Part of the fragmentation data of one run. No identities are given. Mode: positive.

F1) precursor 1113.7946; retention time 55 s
1113.7952,"1000"; 1114.1530,"295"

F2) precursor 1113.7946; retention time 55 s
1113.7997,"1000"; 982.8604,"198"; 89.0623,"150"

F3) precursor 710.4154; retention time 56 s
710.4175,"1000"; 133.0842,"684"; 191.0874,"516"; 109.0304,"305"; 412.2241,"295"; 103.0371,"274"; 575.1394,"242"; 295.1917,"233"; 265.1690,"219"; 87.0442,"216"; 576.7305,"203"; 455.1807,"182"; 326.3061,"173"; 509.8165,"167"; 175.0991,"165"; 642.3841,"125"; 406.2820,"123"; 327.2052,"94"

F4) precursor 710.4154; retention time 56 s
103.0379,"1000"; 575.1243,"544"; 123.0414,"390"; 218.0729,"306"; 576.2297,"286"; 133.0876,"117"; 226.8717,"108"; 545.3655,"44"

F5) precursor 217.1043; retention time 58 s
69.0684,"1000"; 91.0194,"864"; 217.1057,"683"; 54.9381,"619"; 162.1012,"585"; 85.1001,"484"; 150.0564,"425"; 190.8710,"374"; 55.0555,"328"; 121.0683,"326"; 187.8538,"294"; 88.9527,"254"; 143.9065,"207"

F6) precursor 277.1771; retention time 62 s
277.1767,"1000"; 145.0989,"262"; 193.8341,"193"; 166.0889,"143"; 114.0648,"136"; 218.1290,"133"; 81.0686,"116"; 259.1679,"112"; 238.1307,"99"; 222.8438,"68"; 260.2370,"45"; 220.0857,"39"; 157.8957,"37"; 260.1473,"32"; 218.1944,"30"; 132.9128,"25"; 173.8736,"11"

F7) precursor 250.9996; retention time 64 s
98.9838,"1000"; 80.9731,"305"; 213.0977,"136"; 56.0496,"66"; 178.8826,"63"; 192.8683,"55"; 174.0898,"37"; 104.1049,"37"; 91.0534,"35"; 160.9134,"30"; 163.8903,"24"

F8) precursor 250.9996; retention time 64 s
80.9734,"1000"; 98.9826,"139"; 62.9626,"125"; 141.0697,"87"; 53.0376,"84"; 158.0850,"71"; 91.0531,"53"; 104.1050,"42"; 193.0848,"41"; 115.9059,"39"; 94.9696,"31"

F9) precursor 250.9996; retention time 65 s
80.9737,"1000"; 98.9830,"371"; 62.9632,"145"; 98.0588,"75"; 100.9877,"71"; 132.9541,"54"; 109.0375,"47"; 93.0512,"44"; 141.0692,"40"; 55.0165,"37"; 72.0805,"33"; 152.0564,"32"; 172.8849,"29"; 173.0361,"25"; 67.0536,"24"; 115.0491,"24"; 56.9429,"23"

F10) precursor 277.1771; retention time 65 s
277.1768,"1000"; 186.1858,"327"; 137.0920,"309"; 83.0854,"292"; 262.8798,"260"; 215.1055,"248"; 235.1648,"231"; 219.1080,"205"; 136.0613,"197"; 189.8642,"120"; 153.0557,"68"

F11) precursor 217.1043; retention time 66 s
217.1018,"1000"; 111.8684,"697"; 85.0305,"632"; 158.0723,"569"; 111.8896,"437"; 95.0665,"418"; 136.0902,"412"; 164.1436,"387"; 203.0948,"358"; 108.0561,"317"; 176.8285,"287"; 124.0891,"272"; 156.1358,"261"; 128.8958,"239"; 133.0997,"143"; 106.0890,"126"; 201.1255,"73"; 157.9055,"61"

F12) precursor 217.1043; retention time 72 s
84.9593,"1000"; 157.8978,"396"; 100.0746,"314"; 83.0610,"313"; 106.0640,"282"; 160.0854,"260"; 217.1025,"214"; 202.1274,"173"; 69.0331,"148"; 123.0885,"147"; 189.1133,"133"; 52.9406,"126"; 191.1271,"108"

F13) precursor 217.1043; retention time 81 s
94.0636,"1000"; 81.0683,"891"; 71.9285,"875"; 95.9896,"727"; 56.9646,"575"; 115.0537,"494"; 69.0563,"486"; 111.8911,"416"; 93.0414,"223"; 111.8703,"212"

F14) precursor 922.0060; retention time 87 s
922.0084,"1000"; 789.9894,"579"; 678.9690,"346"; 52.0180,"308"; 675.9811,"226"; 409.9452,"187"; 360.9302,"187"; 248.9176,"184"; 677.9752,"184"; 790.9896,"165"; 175.9875,"143"; 154.9968,"141"; 218.9643,"141"; 436.7589,"117"; 319.9291,"94"; 473.9574,"94"; 342.9153,"90"; 769.9854,"81"

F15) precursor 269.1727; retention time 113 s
57.0688,"1000"; 212.2359,"853"; 71.0476,"570"; 229.1228,"495"; 165.8802,"353"; 208.1227,"305"; 102.0903,"271"; 269.1754,"270"; 254.9075,"264"; 58.0652,"214"; 214.2543,"207"; 227.0875,"201"; 189.0893,"156"; 107.0819,"150"; 225.8523,"76"

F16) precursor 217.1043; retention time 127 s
51.9399,"1000"; 217.1083,"824"; 129.8788,"733"; 158.0967,"662"; 202.1071,"632"; 144.9078,"615"; 201.0797,"579"; 55.9336,"415"; 175.1078,"290"; 129.9037,"211"; 188.8599,"102"

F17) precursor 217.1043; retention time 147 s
115.0849,"1000"; 174.8751,"914"; 144.9094,"848"; 88.0783,"812"; 93.0685,"772"; 123.0804,"743"; 57.9334,"654"; 135.0663,"591"; 163.0021,"588"; 160.9874,"578"; 175.0949,"449"; 110.0726,"434"; 111.9127,"332"; 96.0621,"323"; 111.8704,"307"; 203.1160,"242"; 217.1024,"178"; 178.1147,"146"

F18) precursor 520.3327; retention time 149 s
133.0864,"1000"; 314.1015,"983"; 503.3017,"827"; 504.3116,"473"; 415.9626,"357"; 343.0762,"349"; 184.0759,"328"; 433.2904,"270"; 478.7959,"247"; 415.2619,"179"; 221.1352,"179"; 381.8032,"76"; 505.7632,"49"; 314.1377,"34"

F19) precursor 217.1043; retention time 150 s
147.0898,"1000"; 85.0266,"953"; 151.0696,"925"; 174.8929,"788"; 135.0917,"722"; 111.8900,"612"; 137.0869,"551"; 128.9591,"507"; 135.0736,"430"; 174.9106,"399"; 170.9527,"364"; 97.0658,"299"; 102.9419,"279"; 126.9555,"221"; 57.0686,"116"; 147.1265,"39"; 128.9866,"38"

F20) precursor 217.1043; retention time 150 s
51.0246,"1000"; 104.0456,"940"; 89.0378,"802"; 55.9339,"732"; 111.8901,"393"; 99.9044,"368"; 98.9307,"308"

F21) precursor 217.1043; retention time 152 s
108.0811,"1000"; 133.0508,"883"; 174.8754,"667"; 159.0883,"630"; 108.0638,"496"; 161.8680,"399"; 158.0529,"150"; 55.9375,"23"

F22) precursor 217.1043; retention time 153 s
133.0764,"1000"; 217.1049,"915"; 109.0856,"861"; 136.9197,"830"; 189.1004,"511"; 95.0621,"273"; 161.0994,"43"

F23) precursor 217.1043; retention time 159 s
217.1017,"1000"; 127.8647,"373"; 70.0650,"299"; 142.9207,"275"; 56.9641,"247"; 146.0951,"218"; 178.1447,"216"; 57.0685,"188"; 198.9333,"115"; 186.0490,"99"; 138.9613,"79"; 161.0905,"45"

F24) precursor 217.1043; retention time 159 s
79.0532,"1000"; 121.0768,"917"; 82.0632,"812"; 115.0527,"566"; 111.0861,"490"; 65.0388,"475"; 72.9357,"389"; 59.9311,"381"; 96.9291,"149"; 121.0998,"35"

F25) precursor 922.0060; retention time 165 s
922.0058,"1000"; 789.9898,"248"; 677.9748,"240"; 93.0150,"198"; 769.9843,"153"; 167.9407,"119"; 675.9826,"115"; 545.9614,"105"; 527.8338,"104"; 321.9347,"85"; 565.9559,"82"; 566.9423,"73"; 790.9937,"69"; 90.0160,"67"; 674.9502,"59"; 657.9666,"55"; 166.0311,"55"; 111.9761,"50"

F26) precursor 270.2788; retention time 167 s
270.2769,"1000"; 58.0663,"262"; 231.1852,"142"; 212.2368,"131"; 102.0901,"126"; 243.2099,"120"; 84.0834,"99"; 212.1395,"83"; 105.0682,"82"; 84.9599,"76"; 164.8749,"64"; 213.2339,"48"; 228.1396,"33"; 227.8723,"19"

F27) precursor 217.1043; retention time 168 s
111.8910,"1000"; 119.0852,"521"; 84.0664,"506"; 159.0681,"491"; 134.0714,"418"; 67.0426,"265"; 84.9591,"112"; 94.0429,"85"; 180.9165,"24"

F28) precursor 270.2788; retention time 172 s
270.2810,"1000"; 68.9646,"404"; 116.0532,"401"; 256.2626,"344"; 58.0637,"309"; 171.1198,"256"; 57.0690,"217"; 252.9015,"199"; 184.1097,"163"; 197.1304,"129"; 253.1337,"128"; 123.0803,"119"; 213.1118,"113"; 212.1187,"86"; 57.0318,"66"; 212.2402,"64"; 188.0824,"39"; 256.9958,"33"

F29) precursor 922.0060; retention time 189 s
922.0118,"1000"; 516.7161,"65"; 626.0098,"56"; 516.8660,"53"; 677.9689,"47"; 818.4540,"44"; 807.9903,"40"; 566.4043,"7"

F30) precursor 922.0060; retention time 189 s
922.0092,"1000"; 789.9872,"245"; 677.9768,"226"; 174.1366,"183"; 790.9936,"165"; 321.9306,"104"; 361.9411,"103"; 433.9342,"99"; 698.9753,"86"; 175.9924,"85"; 173.9977,"85"; 229.9231,"71"; 678.9786,"70"; 546.9494,"67"; 116.0480,"67"; 566.9594,"65"; 543.9524,"65"; 655.9671,"58"

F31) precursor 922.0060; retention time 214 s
922.0104,"1000"; 321.9262,"136"; 192.1557,"123"; 161.1170,"91"; 722.9244,"40"; 791.3234,"33"; 674.5933,"32"; 878.1179,"24"

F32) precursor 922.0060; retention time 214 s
922.0070,"1000"; 789.9922,"563"; 677.9788,"415"; 565.9581,"302"; 657.9763,"240"; 93.0145,"211"; 190.9556,"191"; 678.9714,"185"; 453.9438,"150"; 322.9390,"149"; 350.9648,"143"; 545.9587,"137"; 431.8607,"120"; 236.9625,"95"; 563.9672,"88"; 344.9258,"84"; 791.0079,"79"; 213.1580,"79"

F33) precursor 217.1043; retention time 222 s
217.1032,"1000"; 160.1093,"342"; 176.9587,"328"; 161.0949,"311"; 144.8663,"212"; 203.1126,"210"; 107.0591,"195"; 116.1044,"183"; 149.0801,"165"; 144.9092,"163"; 127.9246,"149"; 91.0543,"107"; 136.9196,"82"; 203.1307,"44"; 171.0896,"27"

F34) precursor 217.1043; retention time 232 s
59.0589,"1000"; 151.1217,"907"; 174.8798,"479"; 161.1040,"448"; 74.0600,"417"; 119.0585,"352"; 58.0634,"303"; 202.1310,"284"; 158.1141,"204"; 84.0902,"116"; 83.9500,"54"

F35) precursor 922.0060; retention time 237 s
922.0100,"1000"; 86.0956,"117"; 65.0199,"108"; 730.4963,"43"; 729.4918,"33"; 677.9689,"28"; 792.8393,"26"; 789.5452,"19"; 380.0669,"17"; 655.9911,"10"; 808.0879,"9"

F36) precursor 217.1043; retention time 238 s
57.0706,"1000"; 113.9091,"364"; 178.1242,"207"; 174.9199,"147"; 111.0814,"145"; 111.8932,"71"; 177.0774,"33"

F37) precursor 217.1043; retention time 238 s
131.0841,"1000"; 68.9814,"783"; 147.0910,"738"; 111.8898,"702"; 69.0709,"624"; 160.0917,"219"; 86.9663,"212"; 69.0101,"78"

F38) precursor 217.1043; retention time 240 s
87.0443,"1000"; 157.9221,"820"; 217.1044,"809"; 121.1024,"777"; 192.1470,"726"; 202.1054,"620"; 176.0925,"522"; 160.0899,"517"; 84.9595,"449"; 149.0831,"430"; 150.0785,"380"; 136.0879,"337"; 135.0673,"332"; 176.1169,"231"; 87.0686,"29"

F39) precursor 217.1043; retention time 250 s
84.9596,"1000"; 159.0781,"899"; 111.8916,"756"; 157.0880,"679"; 130.9556,"615"; 142.9122,"390"; 133.0650,"295"; 59.0517,"271"; 175.1222,"91"; 159.1125,"32"

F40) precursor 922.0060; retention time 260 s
922.0082,"1000"; 702.9350,"70"; 879.8086,"65"; 788.5594,"33"; 575.1234,"31"; 919.8271,"25"; 855.7418,"15"; 472.1884,"11"

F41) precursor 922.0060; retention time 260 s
922.0078,"1000"; 250.9128,"135"; 435.3665,"50"; 575.9633,"26"; 625.3491,"22"; 906.5594,"17"; 146.9783,"15"; 791.0497,"15"; 536.2581,"15"; 789.9945,"14"; 661.6854,"10"; 250.9796,"6"

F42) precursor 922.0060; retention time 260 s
922.0120,"1000"; 789.9944,"336"; 455.9505,"289"; 472.9369,"246"; 360.9280,"214"; 606.4943,"179"; 677.9721,"173"; 134.9906,"171"; 229.9177,"140"; 453.9449,"134"; 678.9466,"126"; 341.9403,"114"; 175.9880,"109"; 298.3116,"107"; 902.0069,"105"; 413.9377,"95"; 181.0977,"85"; 173.9882,"82"

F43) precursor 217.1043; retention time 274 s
175.1177,"1000"; 165.0769,"864"; 150.0998,"704"; 217.1031,"697"; 137.0922,"412"; 125.0781,"399"; 160.0469,"312"; 84.0106,"252"; 149.0796,"235"; 142.9119,"195"; 84.9631,"49"

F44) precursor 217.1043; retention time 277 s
217.1046,"1000"; 68.9831,"566"; 192.1092,"407"; 190.1376,"400"; 164.0992,"370"; 158.0447,"337"; 173.0594,"280"; 133.0874,"280"; 111.8927,"274"; 94.0397,"266"; 124.0857,"249"; 178.0728,"218"; 176.1035,"173"; 102.0900,"130"; 137.0825,"103"; 162.1115,"20"

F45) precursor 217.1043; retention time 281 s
91.0542,"1000"; 93.0573,"990"; 98.0945,"624"; 55.0545,"443"; 134.0975,"316"

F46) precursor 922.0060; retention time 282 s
922.0139,"1000"; 789.9873,"595"; 65.0209,"363"; 85.0999,"331"; 228.9089,"221"; 226.9400,"193"; 238.9539,"181"; 166.0280,"166"; 790.9918,"157"; 677.9806,"151"; 259.9489,"147"; 454.9437,"125"; 543.9610,"119"; 671.4892,"106"; 561.7334,"102"; 433.9371,"95"; 414.9424,"91"; 566.9713,"88"

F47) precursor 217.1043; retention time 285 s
87.0429,"1000"; 127.0844,"987"; 159.0775,"591"; 146.0850,"453"; 160.0984,"340"; 200.1223,"286"; 121.1001,"206"; 177.1241,"185"; 179.1386,"158"; 198.9239,"105"

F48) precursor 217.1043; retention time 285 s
111.8906,"1000"; 82.0525,"988"; 161.0694,"932"; 159.0425,"846"; 176.1040,"725"; 162.1019,"628"; 94.0672,"569"; 191.0776,"345"; 77.0366,"286"; 159.0937,"216"; 120.0541,"198"

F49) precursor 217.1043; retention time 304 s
124.9310,"1000"; 84.9592,"975"; 98.0784,"708"; 90.0355,"499"; 162.0912,"272"; 174.1028,"268"; 187.0829,"256"; 185.0487,"212"; 136.0829,"122"; 90.0630,"25"

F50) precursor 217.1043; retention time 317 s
91.0528,"1000"; 77.0378,"963"; 102.9604,"748"; 120.9515,"537"; 177.1182,"455"; 100.9211,"452"; 119.0622,"338"; 80.0515,"311"; 58.9957,"152"; 91.0941,"25"; 102.9808,"22"

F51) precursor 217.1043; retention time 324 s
57.0696,"1000"; 217.1033,"898"; 113.9070,"830"; 108.0535,"550"; 178.8711,"523"; 140.9985,"415"; 176.1029,"403"; 102.0889,"390"; 177.0922,"346"; 185.0949,"266"; 203.1462,"187"; 113.9589,"176"; 150.1075,"107"; 137.0820,"97"; 113.9313,"54"

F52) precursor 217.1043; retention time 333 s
92.0568,"1000"; 78.0328,"676"; 106.0743,"389"; 117.0704,"347"; 92.0785,"62"

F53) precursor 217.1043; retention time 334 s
217.1033,"1000"; 111.0901,"508"; 113.9085,"403"; 176.1177,"383"; 70.0628,"363"; 201.1367,"336"; 123.9538,"333"; 114.0912,"292"; 148.0851,"223"; 140.9169,"206"; 161.0906,"138"

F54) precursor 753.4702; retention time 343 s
753.4703,"1000"; 637.3834,"284"; 184.0737,"264"; 638.3905,"139"; 121.0987,"102"; 188.1139,"86"; 255.1716,"71"; 133.0852,"68"; 185.0944,"63"; 423.2296,"62"; 238.1730,"60"; 639.4019,"51"; 109.0662,"47"; 697.4706,"47"; 494.3224,"46"; 599.3898,"43"; 597.3982,"42"; 123.0789,"38"

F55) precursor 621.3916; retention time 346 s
621.3869,"1000"; 133.0847,"205"; 89.0582,"176"; 530.3229,"131"; 605.3333,"111"; 207.1332,"103"; 192.0928,"92"; 177.1093,"84"; 563.3373,"68"; 564.3518,"66"; 593.5571,"62"; 529.3359,"61"; 561.3296,"61"; 565.3543,"60"; 265.1604,"40"; 264.2272,"37"; 365.2559,"36"; 195.1147,"34"

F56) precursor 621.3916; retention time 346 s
73.0279,"1000"; 125.9337,"421"; 184.0717,"316"; 207.1160,"229"; 112.0845,"90"; 248.1653,"66"; 175.1130,"62"; 231.0328,"31"

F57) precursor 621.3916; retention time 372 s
621.3914,"1000"; 199.1162,"73"; 133.0840,"71"; 605.3373,"71"; 89.0598,"70"; 519.9619,"70"; 157.0847,"70"; 116.0520,"67"; 282.0923,"59"; 421.2393,"41"; 184.0719,"39"; 279.1440,"36"; 284.9080,"36"; 529.3241,"35"; 487.0900,"34"; 87.0427,"29"; 175.1080,"28"; 405.0389,"28"

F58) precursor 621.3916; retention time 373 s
621.3896,"1000"; 536.3557,"47"; 133.0844,"37"; 179.1060,"31"; 525.2902,"27"; 529.3287,"25"; 605.3856,"24"; 103.0408,"24"; 345.2979,"23"; 565.2960,"19"; 605.3340,"16"; 518.2418,"16"; 147.0626,"13"; 351.1884,"12"; 339.1993,"11"; 309.1920,"10"; 87.0442,"9"; 184.0780,"7"

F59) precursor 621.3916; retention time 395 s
126.0322,"1000"; 107.0169,"990"; 88.0199,"957"; 87.0430,"956"; 83.0835,"936"; 216.1736,"774"; 184.0716,"580"; 103.0378,"533"; 298.3104,"510"; 489.2159,"250"; 159.0769,"237"; 195.1144,"209"; 164.9205,"186"; 55.0548,"175"; 89.0593,"34"; 107.0614,"33"

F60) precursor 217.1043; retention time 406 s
178.0965,"1000"; 94.0599,"938"; 107.0591,"867"; 171.0452,"804"; 106.0860,"653"; 177.0995,"595"; 185.1302,"577"; 190.1327,"546"; 105.0716,"500"; 217.1030,"410"; 136.0833,"393"; 177.1177,"277"; 84.0695,"163"; 189.0845,"56"

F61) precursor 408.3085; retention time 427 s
107.0061,"1000"; 91.0548,"962"; 186.0416,"549"; 122.0921,"522"; 127.0238,"482"; 217.0121,"409"; 67.0526,"379"; 352.2964,"378"; 189.0232,"328"; 109.9735,"239"; 81.0194,"236"; 153.0645,"229"; 94.0261,"190"; 159.0585,"83"; 127.0560,"31"

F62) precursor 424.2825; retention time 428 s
96.9913,"1000"; 237.1485,"618"; 194.0898,"539"; 371.1418,"260"; 77.0476,"236"; 97.9959,"186"; 239.1499,"183"; 364.1668,"176"; 370.1350,"175"; 222.1270,"123"; 180.0832,"111"; 223.0936,"100"; 194.1169,"51"; 410.4534,"20"

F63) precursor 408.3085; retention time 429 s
81.0178,"1000"; 94.0250,"322"; 108.0431,"298"; 57.0700,"267"; 317.1453,"173"; 250.1770,"173"; 67.0028,"164"; 82.0203,"163"; 136.0741,"140"; 151.0342,"114"; 105.0684,"99"; 141.0218,"62"; 286.1170,"52"; 96.0874,"52"; 214.2499,"50"; 69.0708,"46"; 332.0818,"21"

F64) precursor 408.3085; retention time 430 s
81.0184,"1000"; 250.1762,"584"; 94.0266,"361"; 266.1713,"321"; 108.0404,"250"; 57.0698,"169"; 136.0728,"107"; 122.0577,"86"; 221.1744,"82"; 137.0551,"75"; 152.0989,"71"; 347.1951,"67"; 82.0199,"65"; 164.1057,"58"; 332.0050,"57"; 282.1738,"56"; 222.1700,"44"; 244.1606,"44"

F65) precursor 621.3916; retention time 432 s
621.3908,"1000"; 467.2909,"28"; 563.3439,"24"; 544.3608,"21"; 89.0584,"19"; 468.2944,"18"; 289.0296,"17"; 375.2294,"16"; 309.1883,"16"; 579.2020,"14"; 504.1610,"14"; 177.1129,"13"; 359.9822,"12"; 163.0732,"12"; 378.2142,"11"; 133.0837,"10"; 318.2350,"10"; 605.3304,"9"

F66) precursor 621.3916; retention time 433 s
621.3911,"1000"; 467.2903,"47"; 223.1509,"33"; 163.0948,"30"; 192.0975,"24"; 367.3257,"23"; 161.1175,"22"; 563.3526,"17"; 404.2280,"16"; 103.0404,"15"; 605.3369,"15"; 359.3637,"8"; 517.7198,"7"; 115.0992,"7"; 298.3102,"6"; 282.1727,"5"

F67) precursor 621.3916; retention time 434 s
621.3910,"1000"; 605.3359,"130"; 478.3032,"55"; 134.0913,"54"; 266.1628,"52"; 393.1270,"34"; 359.9821,"34"; 103.0374,"33"; 107.0690,"33"; 235.1209,"33"; 85.0997,"29"; 298.3146,"27"; 133.0853,"25"; 381.2975,"22"; 606.3472,"22"; 467.2855,"22"; 412.2216,"21"; 371.2259,"19"

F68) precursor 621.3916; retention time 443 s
621.3919,"1000"; 529.3279,"38"; 467.2948,"16"; 89.0596,"10"; 531.3354,"8"; 311.1583,"8"; 345.2303,"8"; 135.0431,"7"; 530.3369,"7"; 424.2354,"6"; 163.0986,"6"; 123.0410,"5"; 411.2196,"5"; 605.3406,"5"

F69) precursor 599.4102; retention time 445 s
155.1065,"1000"; 113.0959,"232"; 156.1088,"163"; 97.0637,"59"; 95.0855,"56"; 457.1410,"23"; 415.2563,"22"; 355.2388,"21"; 137.0948,"20"

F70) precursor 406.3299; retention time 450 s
184.0339,"1000"; 185.0383,"748"; 152.0607,"650"; 254.0733,"322"; 220.9967,"260"; 228.0953,"246"; 146.0196,"220"; 173.0202,"214"; 198.0999,"176"; 252.1716,"148"; 190.9970,"119"; 171.1138,"85"; 261.0735,"73"; 153.0672,"31"

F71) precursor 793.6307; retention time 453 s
184.0732,"1000"; 793.6383,"139"; 185.0773,"77"; 125.0004,"37"

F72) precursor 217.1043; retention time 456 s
217.1029,"1000"; 153.0998,"858"; 70.0650,"854"; 178.1064,"614"; 90.9753,"562"; 163.0835,"548"; 175.1233,"530"; 131.0833,"487"; 201.0484,"466"; 95.0866,"422"; 176.1268,"375"; 91.0522,"371"; 137.0915,"369"; 68.9824,"349"; 202.1001,"317"; 83.0832,"258"; 174.1239,"182"; 91.8785,"163"

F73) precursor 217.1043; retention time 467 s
108.0797,"1000"; 92.0227,"778"; 149.0803,"715"; 176.1179,"579"; 177.1102,"573"; 121.0669,"525"; 119.0591,"518"; 80.0486,"382"; 160.0858,"363"; 68.0320,"298"; 150.0781,"278"; 107.0611,"219"

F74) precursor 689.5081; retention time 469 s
689.5081,"1000"; 184.0730,"130"; 378.2603,"54"; 350.1831,"51"; 249.1036,"49"; 403.2941,"48"; 672.3881,"46"; 87.0437,"42"; 549.4824,"37"; 423.2874,"34"; 452.3093,"21"; 606.3646,"17"; 548.4919,"12"; 404.3014,"12"; 424.4478,"5"

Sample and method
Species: Tunicata
Mass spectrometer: 6545 Q-TOF LC/MS
Study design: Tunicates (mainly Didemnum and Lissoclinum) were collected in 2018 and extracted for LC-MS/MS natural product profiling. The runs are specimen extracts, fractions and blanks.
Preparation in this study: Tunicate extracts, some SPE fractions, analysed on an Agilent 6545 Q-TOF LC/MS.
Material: tunicate
Method: Agilent 6545 Q-TOF LC/MS
Dataset: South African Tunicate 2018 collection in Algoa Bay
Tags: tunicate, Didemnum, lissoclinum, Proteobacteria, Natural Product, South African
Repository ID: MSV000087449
